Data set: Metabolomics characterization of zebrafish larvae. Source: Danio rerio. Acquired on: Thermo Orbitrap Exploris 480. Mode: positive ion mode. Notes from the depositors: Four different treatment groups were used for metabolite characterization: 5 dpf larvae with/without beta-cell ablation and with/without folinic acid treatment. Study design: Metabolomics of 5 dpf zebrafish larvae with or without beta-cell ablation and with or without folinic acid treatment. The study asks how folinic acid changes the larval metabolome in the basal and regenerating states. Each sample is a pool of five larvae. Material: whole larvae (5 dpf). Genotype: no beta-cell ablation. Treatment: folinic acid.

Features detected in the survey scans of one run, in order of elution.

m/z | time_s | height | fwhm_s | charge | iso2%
252.073 | 378 | 2.3e5 | 5 | - | -
397.129 | 378 | 2.3e5 | 5 | - | -
285.102 | 378 | 2.0e5 | 5 | - | -
455.240 | 378 | 1.6e5 | 3 | - | -
267.153 | 378 | 1.2e5 | 5 | - | -
426.405 | 378 | 1.1e5 | 3 | - | -
226.118 | 378 | 1.0e5 | 3 | - | -
452.350 | 378 | 8.6e4 | 8 | - | -
387.260 | 379 | 5.8e5 | 4 | 1 | -
459.282 | 379 | 1.9e5 | 5 | - | -
439.291 | 379 | 1.9e5 | 5 | - | -
306.049 | 379 | 1.3e5 | 15 | - | -
413.276 | 379 | 7.9e4 | 6 | - | -
294.145 | 379 | 4.5e5 | 4 | 1 | -
229.182 | 379 | 3.5e5 | 4 | - | -
318.202 | 379 | 2.0e5 | 5 | - | -
195.092 | 379 | 1.3e5 | 3 | - | -
221.096 | 379 | 1.2e5 | 5 | - | -
341.353 | 379 | 1.0e5 | 5 | - | -
304.187 | 379 | 8.7e4 | 4 | - | -
213.116 | 380 | 5.8e5 | 4 | 1 | -
459.206 | 380 | 2.9e5 | 3 | - | -
609.265 | 380 | 1.0e5 | 3 | - | -
119.061 | 380 | 8.5e4 | 4 | - | -
329.197 | 380 | 7.8e4 | 3 | - | -
82.053 | 381 | 4.4e5 | 16 | - | -
274.101 | 381 | 3.6e5 | 4 | 1 | -
328.223 | 381 | 3.2e5 | 7 | 1 | -
323.181 | 381 | 2.2e5 | 5 | 1 | -
205.071 | 381 | 1.5e5 | 18 | - | -
280.176 | 381 | 1.2e5 | 4 | - | -
202.038 | 381 | 1.2e5 | 3 | - | -
251.106 | 381 | 1.0e5 | 4 | - | -
347.268 | 381 | 9.5e4 | 12 | - | -
112.051 | 381 | 4.6e5 | 15 | - | -
355.369 | 381 | 2.7e5 | 4 | 1 | -
292.129 | 381 | 1.8e5 | 5 | - | -
296.158 | 381 | 1.2e5 | 4 | - | -
199.144 | 381 | 8.9e4 | 4 | - | -
290.171 | 381 | 8.8e4 | 18 | - | -
